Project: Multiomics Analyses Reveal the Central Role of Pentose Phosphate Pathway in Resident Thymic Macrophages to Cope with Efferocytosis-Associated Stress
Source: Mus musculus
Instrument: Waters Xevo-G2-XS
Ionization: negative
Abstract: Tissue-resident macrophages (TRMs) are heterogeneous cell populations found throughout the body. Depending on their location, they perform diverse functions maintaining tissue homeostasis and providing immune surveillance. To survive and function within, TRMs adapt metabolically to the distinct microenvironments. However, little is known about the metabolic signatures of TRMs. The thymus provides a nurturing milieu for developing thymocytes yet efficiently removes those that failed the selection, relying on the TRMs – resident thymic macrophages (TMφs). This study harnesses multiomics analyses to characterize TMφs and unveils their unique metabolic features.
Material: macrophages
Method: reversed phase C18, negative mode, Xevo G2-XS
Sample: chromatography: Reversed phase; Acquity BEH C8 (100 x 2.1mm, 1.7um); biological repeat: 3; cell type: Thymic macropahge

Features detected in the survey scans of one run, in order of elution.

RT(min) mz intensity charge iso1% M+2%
0.09 272.881 1.4e3 - - -
0.24 196.903 1.2e3 - - -
0.67 191.020 7.5e4 - - -
0.67 611.144 2.0e4 - - -
0.75 291.083 3.3e5 - - -
0.87 612.797 2.1e5 - - -
0.87 824.725 1.5e5 - - -
0.87 546.826 1.2e5 - - -
0.87 930.689 1.2e5 - - -
0.88 400.868 5.3e5 - - -
0.88 334.896 2.5e5 - - -
0.88 162.961 2.3e5 - - -
0.88 228.932 1.8e5 - - -
0.88 440.860 1.6e5 - - -
0.88 268.925 1.5e5 - - -
0.88 506.833 9.4e4 - - -
0.88 367.882 5.4e4 - - -
0.88 480.854 4.6e4 - - -
0.88 294.904 4.0e4 - - -
1.00 194.952 1.7e3 - - -
1.03 232.931 1.6e3 - - -
1.10 254.920 1.2e3 - - -
1.23 180.840 1.6e3 - - -
1.43 232.934 2.1e3 - - -
1.45 99.926 1.3e3 - - -
1.50 267.073 4.5e4 - - -
1.50 135.031 2.0e4 - - -
1.55 172.960 7.7e3 - - -
1.60 250.945 1.8e3 - - -
1.60 162.960 1.4e3 - - -
1.63 95.980 1.5e3 - - -
1.69 195.906 2.4e3 - - -
1.69 96.978 1.4e3 - - -
1.71 250.948 1.8e3 - - -
1.73 177.903 2.0e3 - - -
1.83 378.133 6.0e3 - - -
1.85 130.088 1.9e4 - - -
1.86 180.840 1.6e3 - - -
1.91 274.176 3.7e3 - - -
2.16 317.160 3.3e3 - - -
2.26 171.103 5.4e3 - - -
2.41 177.055 2.1e4 - - -
2.43 154.959 5.8e3 - - -
2.44 194.906 1.6e4 - - -
2.44 195.906 2.4e3 - - -
2.44 180.840 2.0e3 - - -
2.44 151.041 1.9e3 - - -
2.69 116.929 9.8e3 - - -
2.69 149.995 2.6e3 - - -
2.86 96.977 2.0e3 - - -
2.86 171.138 1.9e3 - - -
2.87 157.123 1.2e5 - - -
2.92 176.843 3.4e3 - - -
2.96 146.966 3.3e3 - - -
3.04 171.139 1.1e5 - - -
3.19 176.843 3.7e3 - - -
3.19 149.995 2.8e3 - - -
3.19 180.840 2.4e3 - - -
3.19 95.981 2.2e3 - - -
3.20 185.154 1.8e4 - - -
3.24 248.079 3.3e3 - - -
3.31 159.085 1.7e6 - - -
3.35 178.842 7.2e3 - - -
3.37 199.170 1.8e5 - - -
3.42 270.207 5.2e3 - - -
3.42 269.211 4.2e3 - - -
3.54 213.186 2.0e4 - - -
3.55 297.242 4.9e3 - - -
3.72 227.201 4.7e5 1 12 -
3.80 297.152 1.5e5 - - -
3.85 265.148 2.0e6 - - -
3.85 256.236 8.4e3 - - -
3.88 253.217 3.6e5 - - -
3.90 241.217 2.3e5 1 11 -
3.97 311.168 6.4e5 1 13 -
3.97 279.232 9.6e4 - - -
4.02 281.248 1.3e4 - - -
4.02 149.995 5.5e3 - - -
4.03 146.966 1.3e4 - - -
4.10 255.234 4.1e6 1 29 -
4.14 325.184 7.6e5 1 14 -
4.23 281.248 4.9e5 1 13 -
4.30 339.199 5.4e5 1 15 -
4.35 269.248 7.9e4 - - -
4.35 146.966 1.5e4 - - -
4.58 283.264 3.8e6 1 21 1
4.63 282.279 1.3e4 - - -
4.68 325.310 3.2e4 1 19 -
5.01 331.266 9.3e5 1 18 5
5.01 94.981 9.2e4 - - -
5.01 377.272 3.5e4 - - -
5.03 339.326 2.0e5 1 18 -
5.08 149.995 2.8e4 - - -
5.11 205.160 2.6e6 - - -
5.19 325.183 6.5e4 - - -
5.19 834.528 5.9e4 - - -
5.21 283.263 5.8e5 - - -
5.21 722.511 7.1e4 - - -
5.23 265.147 1.5e5 - - -
5.23 339.199 5.0e4 - - -
5.36 885.548 3.2e6 1 44 12
5.48 821.564 5.3e4 1 44 -
5.52 795.552 6.7e4 1 38 -
5.52 849.596 2.1e4 - - -
5.58 871.581 4.3e4 1 44 -
5.72 149.994 6.3e4 - - -
5.79 821.506 1.4e4 - - -
5.84 266.150 1.4e4 - - -
5.84 146.966 9.9e3 - - -
5.86 135.971 1.1e5 - - -
5.86 326.187 7.6e3 - - -
5.86 158.912 7.0e3 - - -
5.91 297.152 7.4e3 - - -
5.92 311.168 3.9e4 - - -
6.00 118.924 1.6e4 - - -
6.17 178.842 2.4e4 - - -
6.17 176.843 1.3e4 - - -
6.17 116.929 1.0e4 - - -
6.17 180.840 8.6e3 - - -
6.24 753.547 1.9e5 1 48 52
6.24 797.591 1.0e5 - - -
6.31 834.530 6.5e4 - - -
6.31 810.531 2.4e4 - - -
6.31 836.542 1.7e4 - - -
6.31 135.971 1.3e4 - - -
6.35 146.966 1.9e4 - - -
6.42 253.216 8.4e3 - - -
6.50 180.840 2.9e3 - - -
6.52 178.841 7.5e3 - - -
6.52 176.843 4.7e3 - - -
6.52 96.977 2.0e3 - - -
6.67 118.009 3.9e3 - - -
6.70 254.919 2.8e3 - - -
6.72 154.959 1.6e4 - - -
6.75 194.952 3.1e3 - - -
6.87 406.900 1.7e3 - - -
7.07 177.903 2.1e3 - - -
7.25 99.926 1.4e3 - - -
7.33 272.883 1.6e3 - - -
7.43 99.926 1.7e3 - - -
7.50 96.978 1.5e3 - - -
7.68 194.952 1.9e3 - - -
7.85 146.966 1.7e3 - - -
8.05 118.993 1.1e3 - - -
8.19 232.940 2.3e3 - - -
8.39 406.902 1.4e3 - - -
8.46 194.952 1.5e3 - - -
8.66 99.926 1.4e3 - - -
8.71 196.904 1.4e3 - - -
